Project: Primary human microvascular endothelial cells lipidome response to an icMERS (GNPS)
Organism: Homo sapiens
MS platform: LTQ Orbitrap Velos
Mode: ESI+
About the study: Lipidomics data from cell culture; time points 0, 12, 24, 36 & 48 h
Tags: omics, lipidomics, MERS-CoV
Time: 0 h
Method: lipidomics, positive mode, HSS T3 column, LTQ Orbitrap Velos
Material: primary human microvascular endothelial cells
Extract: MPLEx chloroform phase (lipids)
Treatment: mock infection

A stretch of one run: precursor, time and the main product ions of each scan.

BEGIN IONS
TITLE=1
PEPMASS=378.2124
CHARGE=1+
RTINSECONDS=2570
99.0888 100
137.0284 62
248.2142 47
123.0883 44
320.3657 42
361.3680 36
348.3829 33
115.1518 32
277.1997 28
336.4071 27
85.0824 27
153.0373 25
333.2047 22
350.4069 21
251.2958 21
113.1014 21
125.1483 20
234.2965 20
157.0161 19
271.2971 18
304.3507 17
111.1300 17
169.0221 15
223.2758 15
244.0840 15
295.3193 13
290.2662 12
159.1923 12
END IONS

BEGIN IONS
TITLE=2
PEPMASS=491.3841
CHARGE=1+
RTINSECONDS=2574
473.4191 100
433.4428 14
431.4061 13
123.0065 9
446.3132 8
435.3406 7
445.5354 6
455.3605 5
151.1795 4
407.4149 4
483.0314 4
END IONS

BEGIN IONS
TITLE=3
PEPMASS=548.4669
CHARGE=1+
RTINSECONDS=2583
530.5231 100
493.3265 57
531.5245 37
513.5309 15
488.5936 8
489.6776 7
512.6082 6
437.2189 6
395.4800 6
502.5537 5
505.4539 4
END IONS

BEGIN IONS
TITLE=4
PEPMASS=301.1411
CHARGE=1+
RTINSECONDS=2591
282.9892 100
227.1704 63
245.1534 55
284.2632 54
243.2534 19
272.2560 16
273.2838 14
213.1104 12
269.3103 11
163.9955 11
153.0937 8
187.1723 8
155.0981 8
114.0719 7
190.2223 7
266.7597 7
255.2906 6
111.0018 6
160.1701 5
215.0021 5
161.1209 5
END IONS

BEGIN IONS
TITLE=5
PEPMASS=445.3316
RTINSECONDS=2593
139.1235 100
307.1346 70
289.1516 67
141.0883 49
287.0701 42
427.4321 33
429.1347 28
389.2128 27
314.3490 24
132.0695 24
305.2017 21
99.1207 15
149.1128 9
428.3003 8
288.3445 6
303.2376 5
97.0296 5
81.1060 5
221.0881 4
END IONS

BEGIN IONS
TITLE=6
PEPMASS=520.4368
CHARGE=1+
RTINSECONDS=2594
502.5328 100
503.3806 54
484.5451 11
446.8607 8
464.4411 5
151.0593 5
264.3035 5
474.5192 5
END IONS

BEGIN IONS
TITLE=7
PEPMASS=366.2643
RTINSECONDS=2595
284.2847 100
348.3381 94
349.3000 30
311.1459 17
96.8890 16
240.2966 12
320.2777 12
193.1473 10
331.3764 10
285.1985 9
219.2171 7
151.1951 7
268.2802 7
309.1346 7
209.2052 6
111.9773 6
321.0460 6
338.4030 6
239.2527 5
264.2506 5
212.2615 5
155.1230 5
255.0767 5
346.7525 5
307.2677 5
265.2248 4
159.0927 4
207.1619 4
END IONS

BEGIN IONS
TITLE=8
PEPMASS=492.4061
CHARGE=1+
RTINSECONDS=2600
448.3298 100
475.4433 17
437.3179 4
END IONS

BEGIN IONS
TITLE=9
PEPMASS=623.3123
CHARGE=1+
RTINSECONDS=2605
567.2925 100
606.1424 55
267.2226 29
321.9972 16
511.2729 14
END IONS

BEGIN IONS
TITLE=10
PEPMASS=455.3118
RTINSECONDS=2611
437.3727 100
399.2673 44
438.4194 39
436.4205 29
329.1045 26
315.0862 17
267.1943 15
427.3354 14
395.3177 13
217.2458 11
419.7049 11
239.2064 11
371.4146 8
231.2525 8
175.0049 7
382.1861 7
325.2956 7
340.3567 6
367.2514 6
191.0835 6
343.1407 6
245.2967 5
183.2120 5
143.1246 5
298.3737 5
227.1590 5
400.2593 5
337.2835 4
END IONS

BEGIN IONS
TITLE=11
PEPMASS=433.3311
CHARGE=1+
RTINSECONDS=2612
275.0882 100
289.0789 97
141.1172 81
127.0840 63
148.9943 53
85.1205 41
293.1380 27
99.1031 21
307.1606 20
415.3915 6
END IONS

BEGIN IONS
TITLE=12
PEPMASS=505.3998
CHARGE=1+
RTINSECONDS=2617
487.5640 100
497.3336 38
459.4940 25
449.2540 25
375.6777 23
153.1130 17
209.0383 17
359.4145 15
460.3746 15
454.2545 14
473.3792 13
448.4777 13
385.4225 11
417.4438 9
309.3280 8
447.4822 8
461.3598 8
405.9076 6
441.4213 6
333.2455 6
411.3821 6
391.2490 6
205.2325 6
470.4630 6
431.4668 5
502.9024 5
122.9470 5
435.3675 4
END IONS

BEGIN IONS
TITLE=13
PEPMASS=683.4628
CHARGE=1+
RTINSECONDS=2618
665.4589 100
666.5728 81
627.6648 62
571.6168 50
560.5552 41
625.5883 38
647.0461 38
325.3303 35
311.3036 32
585.6944 31
652.4559 30
371.4446 29
494.5545 28
429.0319 28
609.6338 27
426.3905 26
623.5746 25
647.9620 24
637.5333 22
638.6592 20
407.4454 19
283.1695 19
563.6371 19
593.6388 18
656.5894 17
454.5405 17
386.3507 17
535.6497 17
END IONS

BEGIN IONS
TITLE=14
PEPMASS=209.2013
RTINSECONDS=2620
149.0602 100
191.0747 84
167.0786 39
END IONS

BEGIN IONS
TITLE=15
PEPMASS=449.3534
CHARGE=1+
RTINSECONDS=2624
141.1163 100
142.1554 85
309.2206 83
290.1939 68
291.1961 67
308.2364 59
431.4219 30
99.1283 25
289.3095 23
307.2133 21
143.1451 18
149.0250 7
391.4187 6
150.0084 6
167.0446 5
288.6901 5
151.0403 4
END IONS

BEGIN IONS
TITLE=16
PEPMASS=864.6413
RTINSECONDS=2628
255.2187 100
227.1559 71
847.7396 22
679.6835 12
846.6472 5
509.2684 4
END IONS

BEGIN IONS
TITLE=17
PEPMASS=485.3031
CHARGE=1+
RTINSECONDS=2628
296.3324 100
466.4971 93
429.2556 78
256.2643 78
149.0598 76
228.2349 53
312.3272 45
212.2400 45
135.0810 42
340.3277 38
109.1011 37
163.1126 34
442.9795 33
185.9640 32
219.0926 31
174.7828 30
167.0032 30
END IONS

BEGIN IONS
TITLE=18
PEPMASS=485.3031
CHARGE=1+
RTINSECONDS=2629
468.5152 100
467.5033 76
466.5530 50
429.4493 36
450.5034 13
149.0918 13
439.1300 12
425.3372 11
285.2029 11
426.4528 11
359.2117 10
356.0787 8
358.3224 8
256.2934 8
123.1540 8
397.3529 7
254.2096 6
273.0864 6
409.4859 6
400.4344 6
329.3160 6
422.3241 6
411.4127 5
199.1591 5
228.1775 5
209.1426 5
253.2799 5
401.4378 5
END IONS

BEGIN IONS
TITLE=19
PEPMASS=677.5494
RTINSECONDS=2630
184.0738 100
185.0775 29
186.0782 14
END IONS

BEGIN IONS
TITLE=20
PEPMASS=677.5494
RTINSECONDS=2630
184.0685 100
185.0499 20
659.6133 12
186.1147 10
621.3633 6
END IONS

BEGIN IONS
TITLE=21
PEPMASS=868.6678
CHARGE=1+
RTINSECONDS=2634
255.2083 100
227.2013 74
850.7242 9
683.7279 6
851.7834 5
283.3019 4
END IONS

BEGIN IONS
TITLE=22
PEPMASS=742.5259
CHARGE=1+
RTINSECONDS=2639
601.5807 100
724.4884 55
725.5417 53
683.7708 48
733.9103 30
227.1120 26
682.9561 24
459.3146 23
284.3300 16
587.4999 16
657.6193 15
684.7745 15
476.7652 14
506.3844 14
486.4310 14
592.5999 14
492.5822 13
405.4510 13
690.5984 13
535.6225 12
457.6823 11
707.6651 11
510.3746 11
679.4235 11
597.6445 10
655.6104 10
277.2461 10
384.6812 10
END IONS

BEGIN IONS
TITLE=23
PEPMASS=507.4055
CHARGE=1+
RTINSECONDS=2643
489.4357 100
448.3855 13
447.4503 11
490.3503 8
451.3156 7
471.5138 6
461.5294 5
END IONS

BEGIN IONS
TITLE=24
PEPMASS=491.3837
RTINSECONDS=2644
473.4531 100
431.4569 11
123.1158 11
455.5328 9
474.4175 8
445.5245 8
435.3611 7
433.3658 7
END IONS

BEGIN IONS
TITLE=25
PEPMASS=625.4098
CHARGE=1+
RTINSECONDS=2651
607.4567 100
517.4086 44
533.4390 42
515.3790 34
251.1013 16
569.4767 13
339.3372 11
411.3053 11
341.1218 10
503.4337 9
201.1619 6
608.4498 4
END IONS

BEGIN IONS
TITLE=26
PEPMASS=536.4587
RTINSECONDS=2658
281.0513 100
299.0620 93
415.0371 77
149.0452 46
341.0183 16
344.9752 14
270.1711 14
264.2679 10
223.0626 10
142.9226 9
491.4857 9
205.9667 9
157.8130 9
147.0649 8
483.8951 8
240.8121 8
279.9937 8
196.0879 8
100.1338 8
474.8907 8
197.1288 7
148.8385 7
175.1496 7
END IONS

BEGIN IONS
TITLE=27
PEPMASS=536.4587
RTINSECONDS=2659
519.3289 100
518.5002 64
503.1795 30
281.1895 15
500.6680 12
480.5147 9
501.4478 9
520.2520 8
527.6939 7
504.1917 7
476.5231 6
270.1767 6
299.2332 5
END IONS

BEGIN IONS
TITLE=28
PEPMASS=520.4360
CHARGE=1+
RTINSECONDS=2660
502.4955 100
503.3464 64
447.3873 28
484.5739 9
264.3029 9
475.4906 6
485.3546 5
151.1876 5
347.2225 4
END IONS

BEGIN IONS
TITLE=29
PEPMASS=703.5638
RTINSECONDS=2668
184.0184 100
185.0186 30
685.5704 19
186.0309 13
END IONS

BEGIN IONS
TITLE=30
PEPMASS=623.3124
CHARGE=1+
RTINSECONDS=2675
606.4302 100
567.3593 79
267.2395 77
605.7049 51
322.0286 46
227.1459 21
511.2604 14
604.3579 11
309.3528 9
228.2909 9
615.0530 7
229.2676 5
END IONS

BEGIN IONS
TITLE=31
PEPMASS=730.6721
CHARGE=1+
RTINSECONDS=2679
184.0736 100
185.0773 16
186.0776 7
END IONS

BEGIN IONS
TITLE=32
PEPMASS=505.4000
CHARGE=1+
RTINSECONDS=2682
487.5312 100
435.5335 18
392.2579 16
393.3524 15
449.2425 13
179.1643 12
419.3264 12
237.0026 12
488.4409 11
468.6827 9
479.5482 9
320.2253 8
195.2049 8
201.2265 7
137.1584 7
273.2045 6
477.2886 5
175.1986 4
END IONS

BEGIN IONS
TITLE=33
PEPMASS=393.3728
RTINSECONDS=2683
137.1328 100
393.3756 90
183.1383 89
123.1170 86
109.1013 78
375.3626 62
95.0855 57
151.1485 46
97.1011 40
111.1168 38
165.1643 38
179.1798 32
165.1279 31
207.1746 27
113.0598 27
141.0914 25
179.1437 24
221.1907 23
249.2218 22
137.0964 21
193.1589 18
197.1540 18
357.3520 18
225.1853 18
291.2685 17
155.1072 16
235.2063 16
193.1955 15
END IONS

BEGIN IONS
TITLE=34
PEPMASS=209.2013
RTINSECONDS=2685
149.0791 100
191.0161 70
167.0137 51
139.1225 8
END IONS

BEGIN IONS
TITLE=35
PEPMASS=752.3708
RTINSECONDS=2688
184.0168 100
392.3841 37
708.9238 36
692.5521 33
734.7864 30
735.7589 30
693.4559 26
717.5736 24
611.6741 22
695.6223 22
733.7884 16
361.3558 16
389.4301 16
364.2948 15
567.6553 14
694.5571 12
605.7316 11
665.6035 11
699.6208 11
620.4108 10
626.5268 10
691.8779 9
497.5239 9
606.5901 9
591.6612 9
438.3627 9
709.5872 9
630.4670 8
END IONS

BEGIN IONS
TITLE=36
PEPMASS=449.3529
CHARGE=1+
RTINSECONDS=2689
141.0940 100
291.1565 87
290.1888 87
142.1518 77
289.1016 38
309.2191 29
308.2062 25
431.4082 21
86.1077 17
307.3277 9
149.0890 6
END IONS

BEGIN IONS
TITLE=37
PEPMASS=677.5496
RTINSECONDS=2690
184.0736 100
185.0772 30
186.0779 13
END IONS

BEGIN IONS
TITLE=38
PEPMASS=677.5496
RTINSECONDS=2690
184.0283 100
185.0300 33
659.5298 17
186.0635 14
621.5130 5
END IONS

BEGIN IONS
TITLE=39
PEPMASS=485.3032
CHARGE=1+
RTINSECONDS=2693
429.2564 100
466.4953 40
149.0598 37
340.3179 19
228.8647 19
326.9286 18
443.1620 17
296.3298 17
199.1591 17
254.0605 15
244.0359 15
END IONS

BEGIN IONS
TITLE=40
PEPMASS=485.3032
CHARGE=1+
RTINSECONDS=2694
468.4123 100
467.5416 74
429.2890 41
466.7047 31
359.2962 25
149.0428 12
438.3226 10
397.3773 10
425.3599 9
341.0993 9
263.2424 8
449.4160 8
233.1038 7
441.9107 7
450.3959 7
281.3147 7
427.3416 6
121.0909 6
426.4017 6
440.4949 6
367.3062 5
354.3257 5
204.0965 5
211.1516 5
352.6703 5
154.1356 5
326.3318 5
329.3422 4
END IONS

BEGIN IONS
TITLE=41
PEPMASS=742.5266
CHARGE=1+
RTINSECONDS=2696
683.4230 100
725.5490 53
734.0920 43
601.6917 38
227.1687 35
724.7297 32
684.5198 17
712.5832 16
707.5771 15
184.0726 14
583.9201 10
626.5769 10
599.6013 8
651.6093 8
734.7985 8
629.1741 8
571.0900 7
579.4479 7
597.4968 7
577.4859 6
612.9194 6
690.4746 6
644.5585 6
541.5527 6
479.4294 6
396.3035 6
195.1233 5
437.3443 5
END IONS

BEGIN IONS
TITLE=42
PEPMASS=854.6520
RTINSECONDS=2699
669.6750 100
836.8285 74
767.7032 67
837.7180 43
820.8384 33
818.8453 24
671.5976 18
656.9579 17
794.8211 13
795.7355 13
760.6977 13
385.4015 11
811.3452 11
575.3192 10
736.9169 10
724.7744 10
768.6390 9
668.8566 9
778.4572 9
639.5461 9
495.4733 8
586.4377 8
667.9144 8
571.4628 7
543.4197 7
838.3201 7
734.6354 7
549.6268 7
END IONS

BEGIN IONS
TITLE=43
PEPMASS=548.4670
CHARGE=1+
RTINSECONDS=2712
530.4696 100
493.2955 81
531.5145 34
210.1892 11
513.4359 9
437.2854 9
264.3045 9
502.5118 8
227.1723 7
512.6250 7
490.4461 7
447.3359 6
419.3582 5
211.1953 5
504.9909 5
418.2757 4
135.1354 4
348.3527 4
237.1507 4
END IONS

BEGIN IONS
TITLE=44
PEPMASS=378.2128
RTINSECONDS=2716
109.1014 100
95.0857 93
97.0644 90
123.1170 69
111.1169 61
167.1419 60
115.0761 54
112.0755 53
292.2071 51
340.8849 49
360.7817 48
191.9005 46
156.1337 45
352.3288 43
291.7868 43
187.0145 42
END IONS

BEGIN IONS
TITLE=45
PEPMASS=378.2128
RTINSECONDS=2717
360.3402 100
361.2558 35
123.0587 35
97.1169 31
99.0975 28
167.0933 27
101.0513 21
111.0378 21
141.1207 18
191.2433 18
157.0779 17
149.1683 16
115.0639 14
251.2318 14
241.0346 11
137.1271 11
125.1218 10
198.1486 10
318.1350 10
292.3213 9
182.1044 7
171.1409 7
261.1453 7
124.1261 7
153.1264 7
113.0653 7
293.1827 7
343.2779 6
END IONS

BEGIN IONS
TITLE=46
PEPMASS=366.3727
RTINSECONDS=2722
366.3759 100
331.3364 30
97.1011 30
349.3473 26
135.1171 22
111.1168 20
95.0855 18
114.0914 18
149.1328 17
109.1013 17
100.0757 16
121.1014 15
128.1073 14
123.1170 13
163.1485 12
142.1230 11
156.1385 10
125.0962 9
111.0806 9
177.1641 8
139.1121 8
97.0647 8
170.1543 7
125.1324 7
198.1856 6
153.1280 6
184.1702 6
107.0855 6
END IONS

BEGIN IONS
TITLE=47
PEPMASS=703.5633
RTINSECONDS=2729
184.0355 100
185.0359 31
685.6482 19
186.0351 11
END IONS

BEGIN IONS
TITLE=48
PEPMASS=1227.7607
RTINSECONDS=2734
1209.9463 100
704.5814 55
1065.8782 47
1024.4517 46
524.7752 35
628.7053 32
284.0977 25
317.1160 24
537.5714 23
281.1874 21
851.7456 19
897.9075 19
701.7898 17
995.6325 15
700.7861 13
1132.9849 13
1089.9656 13
552.2316 12
282.2066 11
607.4424 10
589.1162 10
729.2076 9
310.3457 8
670.8289 8
739.3875 5
END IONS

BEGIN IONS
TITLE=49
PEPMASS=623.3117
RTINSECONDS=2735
606.3829 100
267.2459 57
322.0094 38
567.4046 37
605.7729 34
604.6417 11
614.9892 7
565.6033 5
511.4111 4
END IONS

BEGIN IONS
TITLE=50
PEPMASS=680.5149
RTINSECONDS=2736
184.0587 100
185.0562 36
663.4119 31
186.0529 17
341.3666 5
340.3919 5
END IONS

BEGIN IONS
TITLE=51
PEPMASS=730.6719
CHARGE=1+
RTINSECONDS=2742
184.0736 100
185.0773 19
186.0781 8
END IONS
